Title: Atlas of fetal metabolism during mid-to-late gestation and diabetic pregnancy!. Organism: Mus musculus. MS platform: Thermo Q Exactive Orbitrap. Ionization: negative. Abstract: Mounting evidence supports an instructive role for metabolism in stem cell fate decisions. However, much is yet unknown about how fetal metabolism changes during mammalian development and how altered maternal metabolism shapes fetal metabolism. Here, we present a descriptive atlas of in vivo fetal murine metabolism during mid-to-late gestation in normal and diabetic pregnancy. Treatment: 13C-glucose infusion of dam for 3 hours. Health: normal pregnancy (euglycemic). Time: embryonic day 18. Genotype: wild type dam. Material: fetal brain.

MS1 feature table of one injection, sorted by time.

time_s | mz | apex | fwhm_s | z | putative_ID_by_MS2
544 | 259.969 | 3.0e5 | 18 | - |
544 | 357.946 | 2.9e5 | 18 | - |
544 | 179.029 | 2.8e5 | 12 | - |
544 | 387.115 | 2.5e5 | 18 | 1 |
544 | 320.979 | 2.4e5 | 18 | - |
544 | 122.905 | 2.2e5 | 18 | - |
544 | 261.037 | 2.1e5 | 15 | - |
547 | 179.054 | 4.9e7 | 18 | 1 |
547 | 277.032 | 2.8e7 | 18 | 1 |
547 | 194.945 | 2.2e7 | 18 | 1 |
547 | 96.968 | 1.9e7 | 18 | - |
547 | 176.934 | 7.0e6 | 18 | - |
547 | 445.051 | 3.0e6 | 18 | 1 |
547 | 174.945 | 1.7e6 | 18 | - |
547 | 356.997 | 1.7e6 | 21 | 1 |
547 | 359.118 | 1.6e6 | 18 | 1 |
547 | 285.017 | 1.5e6 | 18 | 1 |
547 | 161.044 | 8.6e5 | 18 | 1 |
547 | 222.060 | 7.0e5 | 18 | 1 |
547 | 117.009 | 6.7e5 | 12 | - |
547 | 238.893 | 5.9e5 | 18 | - |
547 | 133.029 | 4.8e5 | 15 | - |
547 | 560.137 | 4.5e5 | 15 | 1 |
547 | 133.007 | 4.2e5 | 15 | - |
547 | 284.021 | 3.7e5 | 18 | - |
547 | 132.971 | 3.5e5 | 12 | - |
547 | 263.035 | 3.2e5 | 21 | - |
547 | 118.012 | 2.4e5 | 12 | - |
547 | 201.036 | 2.1e5 | 25 | - |
550 | 133.012 | 6.1e7 | 22 | - |
550 | 134.016 | 1.9e7 | 22 | - |
550 | 135.019 | 1.4e7 | 22 | - |
550 | 136.022 | 5.0e6 | 22 | 1 |
550 | 115.002 | 4.6e6 | 22 | - |
550 | 292.922 | 2.6e6 | 18 | - |
550 | 321.062 | 2.4e6 | 21 | 1 |
550 | 254.912 | 1.6e6 | 21 | - |
550 | 116.005 | 9.1e5 | 22 | - |
550 | 320.065 | 5.7e5 | 18 | - |
550 | 363.018 | 3.6e5 | 21 | - |
550 | 275.020 | 3.4e5 | 16 | - |
550 | 71.012 | 3.3e5 | 19 | - |
550 | 360.008 | 3.1e5 | 21 | - |
550 | 236.901 | 2.6e5 | 21 | - |
550 | 324.072 | 2.4e5 | 18 | 1 |
550 | 308.056 | 2.2e5 | 31 | - |
553 | 289.032 | 1.8e6 | 16 | - |
553 | 189.050 | 1.4e6 | 16 | 1 |
553 | 291.038 | 1.1e6 | 16 | - |
553 | 290.035 | 9.0e5 | 16 | - |
553 | 292.042 | 8.1e5 | 16 | - |
553 | 387.008 | 7.8e5 | 16 | - |
553 | 293.045 | 5.4e5 | 16 | - |
553 | 388.011 | 4.4e5 | 16 | - |
553 | 389.015 | 4.4e5 | 16 | - |
553 | 133.030 | 3.8e5 | 18 | - |
553 | 390.018 | 3.7e5 | 16 | - |
553 | 294.048 | 3.6e5 | 16 | - |
553 | 299.013 | 3.5e5 | 31 | 1 |
553 | 216.927 | 3.4e5 | 25 | - |
553 | 314.904 | 2.9e5 | 22 | - |
553 | 334.878 | 2.8e5 | 22 | - |
553 | 391.021 | 2.4e5 | 16 | - |
553 | 133.054 | 2.4e5 | 19 | - |
556 | 395.061 | 8.8e5 | 31 | 1 |
556 | 168.989 | 4.9e5 | 16 | 1 |
556 | 319.042 | 4.6e5 | 16 | 1 |
556 | 132.996 | 3.3e5 | 28 | - |
556 | 170.995 | 2.6e5 | 60 | - |
559 | 135.028 | 1.4e7 | 47 | 1 |
559 | 394.065 | 2.3e5 | 31 | - |
563 | 207.013 | 8.8e6 | 25 | 1 |
563 | 314.017 | 1.8e6 | 22 | 1 |
563 | 304.990 | 3.1e5 | 22 | - |
563 | 423.020 | 2.5e5 | 16 | - |
566 | 565.045 | 3.7e6 | 22 | 1 |
566 | 567.051 | 1.4e6 | 22 | - |
566 | 568.055 | 1.4e6 | 22 | 1 |
566 | 571.065 | 8.4e5 | 22 | 1 |
566 | 152.984 | 3.3e5 | 22 | - |
566 | 415.034 | 3.2e5 | 19 | 1 |
566 | 282.019 | 2.4e5 | 16 | 2 |
569 | 195.990 | 3.7e6 | 19 | 1 |
569 | 404.012 | 1.7e6 | 16 | 1 |
569 | 124.006 | 1.1e6 | 22 | - |
569 | 152.000 | 5.8e5 | 22 | - |
572 | 241.010 | 7.3e5 | 19 | 1 |
575 | 362.049 | 3.6e5 | 23 | 1 |
575 | 603.962 | 2.3e5 | 19 | 1 |
578 | 505.985 | 1.0e7 | 22 | 1 |
578 | 527.954 | 2.8e6 | 26 | 1 |
578 | 402.993 | 2.3e6 | 19 | 1 |
578 | 263.474 | 1.7e6 | 22 | 2 |
578 | 426.020 | 9.7e5 | 22 | 1 |
578 | 516.970 | 2.4e5 | 16 | 2 |
578 | 264.472 | 2.3e5 | 22 | - |
582 | 259.021 | 3.0e6 | 19 | 1 |
582 | 241.058 | 1.4e6 | 32 | 1 |
582 | 265.041 | 6.4e5 | 16 | - |
582 | 262.031 | 4.5e5 | 16 | - |
582 | 356.998 | 3.8e5 | 19 | 1 |
591 | 563.110 | 4.6e5 | 19 | 1 |
595 | 401.058 | 6.1e6 | 22 | 1 |
595 | 130.031 | 8.3e5 | 19 | - |
595 | 511.102 | 3.0e5 | 16 | 1 |
598 | 303.082 | 2.4e7 | 22 | 1 | spaglumic acid, C11H16N2O8 [M-H]-
598 | 285.071 | 3.8e6 | 22 | 1 | C11H13N2O7-
598 | 607.171 | 3.2e6 | 16 | 1 | C22H31N4O16-
598 | 151.036 | 2.6e6 | 19 | 2 |
598 | 489.074 | 1.3e6 | 19 | 1 |
598 | 184.984 | 5.6e5 | 32 | 1 |
598 | 325.063 | 5.2e5 | 19 | 1 |
598 | 492.084 | 4.4e5 | 19 | 1 |
598 | 629.154 | 2.1e5 | 13 | 1 |
601 | 166.053 | 9.7e5 | 22 | - |
601 | 402.009 | 3.7e5 | 22 | 1 |
601 | 146.044 | 3.3e5 | 22 | 1 |
604 | 190.034 | 2.3e5 | 19 | - |
610 | 611.141 | 8.8e6 | 16 | 1 |
610 | 305.067 | 2.1e6 | 16 | 2 |
610 | 289.066 | 6.3e5 | 19 | 1 |
610 | 633.124 | 4.7e5 | 19 | 1 |
610 | 236.022 | 3.7e5 | 19 | 1 |
610 | 709.117 | 2.7e5 | 23 | 1 |
617 | 88.986 | 6.4e5 | 20 | - |
617 | 535.081 | 2.1e5 | 23 | 2 |
620 | 96.958 | 6.9e5 | 10 | - |
623 | 261.072 | 8.3e5 | 17 | 1 |
627 | 166.973 | 3.0e5 | 17 | 1 |
627 | 247.056 | 2.6e5 | 20 | 1 |
627 | 138.969 | 2.5e5 | 17 | - |
630 | 194.926 | 8.6e5 | 13 | - |
630 | 174.936 | 2.4e5 | 13 | - |
630 | 194.935 | 2.2e5 | 20 | - |
630 | 118.940 | 2.1e5 | 20 | - |
637 | 166.053 | 1.0e6 | 34 | - |
641 | 442.015 | 7.3e5 | 21 | 1 |
641 | 251.960 | 3.6e5 | 24 | 2 |
644 | 191.018 | 1.4e7 | 31 | - |
644 | 193.025 | 5.2e6 | 31 | - |
644 | 192.021 | 4.7e6 | 31 | - |
644 | 482.959 | 1.8e6 | 24 | 1 |
644 | 194.028 | 1.6e6 | 31 | - |
644 | 173.007 | 9.3e5 | 21 | - |
644 | 195.032 | 5.7e5 | 31 | 1 |
644 | 504.927 | 5.4e5 | 24 | 1 |
644 | 111.007 | 4.2e5 | 31 | - |
644 | 129.018 | 3.4e5 | 24 | - |
644 | 174.011 | 3.2e5 | 17 | - |
644 | 175.014 | 3.2e5 | 17 | - |
658 | 338.987 | 8.0e5 | 28 | 1 | Glucose-1,6-diphosphate, C6H14O12P2 [M-H]-
658 | 345.007 | 2.5e5 | 28 | - |
661 | 481.975 | 3.6e5 | 28 | 1 |
665 | 304.077 | 2.4e5 | 17 | 1 |
686 | 240.869 | 2.7e5 | 28 | - |
696 | 579.024 | 2.8e5 | 21 | 1 |
707 | 521.980 | 2.1e5 | 32 | 1 |
714 | 116.927 | 2.4e6 | 20 | - |
724 | 116.927 | 2.7e6 | 24 | - |
724 | 194.904 | 1.7e6 | 48 | - |
724 | 166.053 | 1.1e6 | 100 | - |
724 | 117.927 | 2.8e5 | 41 | 1 |
724 | 195.904 | 2.5e5 | 48 | 1 |
735 | 172.956 | 2.9e5 | 73 | - |
742 | 145.096 | 4.0e6 | 16 | 1 |
742 | 169.097 | 3.4e5 | 20 | 1 |
748 | 191.018 | 1.3e6 | 33 | - |
748 | 342.042 | 1.2e6 | 33 | - | C11H13NNaO10-
748 | 193.025 | 4.0e5 | 33 | - |
748 | 192.021 | 3.9e5 | 33 | - |
751 | 110.023 | 3.3e5 | 17 | 1 |
751 | 111.007 | 3.2e5 | 13 | 1 |
751 | 320.076 | 2.7e5 | 17 | - |
754 | 320.061 | 5.9e7 | 20 | 1 | C11H14NO10-
754 | 302.050 | 1.2e7 | 20 | 1 | C11H12NO9-
754 | 159.526 | 4.2e6 | 20 | 2 |
754 | 641.128 | 2.5e6 | 16 | 1 | C22H29N2O20-
754 | 240.050 | 1.3e6 | 20 | 1 |
754 | 663.111 | 9.9e5 | 20 | 1 |
754 | 419.985 | 8.5e5 | 20 | 1 |
754 | 216.050 | 7.8e5 | 20 | 1 |
754 | 128.526 | 3.9e5 | 20 | - |
754 | 146.044 | 3.3e5 | 20 | 1 |
754 | 418.037 | 3.1e5 | 23 | 1 |
754 | 137.531 | 2.1e5 | 20 | - |
765 | 364.024 | 2.3e5 | 36 | 1 |
774 | 194.904 | 7.8e5 | 68 | - |
781 | 173.103 | 3.4e6 | 27 | 1 |
781 | 195.085 | 4.6e5 | 27 | 1 |
781 | 131.081 | 2.2e5 | 23 | 1 |
784 | 172.956 | 4.7e5 | 156 | - |
791 | 94.979 | 9.8e5 | 163 | - |
815 | 187.118 | 2.8e5 | 24 | 1 |
836 | 238.890 | 8.5e5 | 25 | - |
861 | 318.856 | 5.6e5 | 25 | - |
875 | 166.053 | 1.2e6 | 318 | - |
900 | 94.991 | 2.9e5 | 75 | - |
938 | 94.991 | 3.5e5 | 38 | - |
955 | 94.991 | 3.7e5 | 17 | - |
973 | 94.991 | 4.1e5 | 17 | - |
997 | 94.991 | 4.4e5 | 24 | - |
1021 | 94.991 | 4.6e5 | 24 | - |
1069 | 94.991 | 4.6e5 | 82 | - |
1079 | 100.984 | 2.9e6 | 17 | - |
1093 | 100.984 | 1.2e7 | 13 | - |
1093 | 579.807 | 2.4e5 | 24 | 1 |
1096 | 347.884 | 8.6e5 | 31 | 1 |
1096 | 367.880 | 8.5e5 | 31 | 1 |
1096 | 824.721 | 5.1e5 | 27 | 1 |
1096 | 559.811 | 2.8e5 | 24 | 1 |
1096 | 665.775 | 2.7e5 | 24 | 1 |
1100 | 400.866 | 2.1e6 | 34 | 1 |
1100 | 612.793 | 6.5e5 | 27 | 1 |
1100 | 440.858 | 5.0e5 | 34 | 1 |
1100 | 506.829 | 4.3e5 | 34 | 1 |
1100 | 718.757 | 3.5e5 | 24 | 1 |
1100 | 930.685 | 2.7e5 | 24 | 1 |
1103 | 100.984 | 1.4e7 | 27 | 1 |
1103 | 122.966 | 1.0e7 | 27 | 1 |
1103 | 188.938 | 5.9e6 | 24 | 1 |
1103 | 166.956 | 4.0e6 | 24 | 1 |
1103 | 228.930 | 4.0e6 | 24 | 1 |
1103 | 184.966 | 3.7e6 | 27 | 1 |
1103 | 140.976 | 3.0e6 | 27 | 1 |
1103 | 144.974 | 2.4e6 | 37 | 1 |
1103 | 162.958 | 2.3e6 | 24 | 1 |
1103 | 206.948 | 1.9e6 | 24 | 1 |
1103 | 294.902 | 1.7e6 | 34 | 1 |
1103 | 334.894 | 1.4e6 | 34 | 1 |
1103 | 171.959 | 6.1e5 | 24 | - |
1103 | 312.913 | 5.1e5 | 34 | 1 |
1103 | 272.920 | 4.0e5 | 24 | - |
1103 | 80.010 | 3.9e5 | 34 | - |
1103 | 145.982 | 2.4e5 | 24 | - |
1103 | 96.987 | 2.3e5 | 24 | - |
1110 | 408.853 | 2.3e5 | 14 | - |
1113 | 94.979 | 8.1e5 | 14 | - |
1113 | 416.840 | 5.1e5 | 14 | - |
1113 | 350.868 | 3.5e5 | 17 | - |
1117 | 72.968 | 1.1e6 | 10 | - |
1117 | 244.904 | 9.3e5 | 21 | - |
1117 | 310.876 | 5.5e5 | 17 | - |
1117 | 432.813 | 3.5e5 | 14 | - |
1117 | 366.842 | 2.6e5 | 17 | - |
1120 | 204.912 | 2.4e6 | 24 | 1 |
1120 | 326.850 | 4.2e5 | 17 | - |
1120 | 94.991 | 3.4e5 | 14 | - |
1120 | 448.787 | 2.6e5 | 14 | - |
1124 | 260.878 | 7.6e5 | 30 | - |
1124 | 304.868 | 2.4e5 | 30 | - |
1127 | 200.940 | 1.2e6 | 37 | 1 |
1127 | 156.950 | 6.8e5 | 37 | - |
1127 | 342.823 | 4.0e5 | 30 | 1 |
1127 | 140.938 | 3.1e5 | 37 | - |
1130 | 154.914 | 6.2e6 | 13 | 1 |
1130 | 138.940 | 4.6e6 | 37 | - |
1134 | 220.886 | 5.1e6 | 30 | 1 |
1134 | 182.930 | 2.9e6 | 37 | 1 |
1134 | 320.842 | 9.5e5 | 27 | 1 |
1134 | 282.886 | 3.6e5 | 30 | - |
1137 | 116.958 | 2.9e7 | 34 | 1 |
1137 | 160.948 | 1.1e7 | 34 | 1 |
1137 | 198.904 | 9.7e6 | 27 | 1 |
1137 | 236.860 | 9.1e6 | 23 | 1 |
1137 | 182.962 | 8.8e6 | 478 | - |
1137 | 139.974 | 2.8e6 | 34 | - |
1137 | 95.984 | 2.5e6 | 37 | - |
1137 | 336.816 | 1.9e6 | 23 | 1 |
1137 | 216.914 | 1.8e6 | 30 | 1 |
1137 | 298.860 | 1.4e6 | 23 | 1 |
1137 | 276.852 | 1.3e6 | 27 | 1 |
1137 | 260.904 | 1.1e6 | 27 | 1 |
1137 | 292.826 | 1.0e6 | 23 | 1 |
1137 | 436.771 | 7.1e5 | 27 | 1 |
1137 | 254.870 | 7.1e5 | 23 | - |
1137 | 358.798 | 6.7e5 | 27 | 1 |
1137 | 74.966 | 5.6e5 | 34 | - |
1137 | 172.924 | 5.5e5 | 30 | - |
1137 | 374.771 | 5.2e5 | 27 | - |
1137 | 398.816 | 3.9e5 | 23 | 1 |
1137 | 420.798 | 3.7e5 | 27 | 1 |
1137 | 177.930 | 2.5e5 | 27 | - |
1137 | 115.974 | 2.2e5 | 27 | - |
1137 | 458.753 | 2.1e5 | 30 | - |
1141 | 72.968 | 7.2e6 | 23 | - |
1141 | 116.944 | 2.2e5 | 38 | - |
1147 | 72.968 | 6.6e6 | 17 | - |
1161 | 94.991 | 4.0e5 | 41 | - |
1182 | 94.991 | 4.4e5 | 21 | - |
1195 | 94.991 | 5.2e5 | 14 | - |
1205 | 204.912 | 2.7e5 | 42 | - |
1268 | 94.991 | 5.7e5 | 80 | - |
1296 | 94.991 | 5.8e5 | 66 | - |
1331 | 116.927 | 6.5e5 | 38 | - |
1359 | 90.970 | 2.2e5 | 180 | - |
1372 | 283.263 | 1.1e6 | 26 | 1 |
1372 | 311.167 | 2.4e5 | 23 | 1 |
1372 | 325.183 | 2.3e5 | 23 | 1 |
1375 | 172.956 | 4.8e5 | 30 | - |
1375 | 170.995 | 2.5e5 | 44 | 1 |
1378 | 94.979 | 1.4e6 | 40 | - |
1391 | 182.962 | 8.8e6 | 75 | - |
1391 | 135.943 | 7.4e5 | 20 | - |
1406 | 94.979 | 1.3e6 | 43 | - |
1431 | 135.943 | 1.0e6 | 40 | - |
1442 | 94.979 | 1.3e6 | 97 | - |
1442 | 135.943 | 9.7e5 | 25 | 1 |
1514 | 169.097 | 6.2e5 | 150 | - |
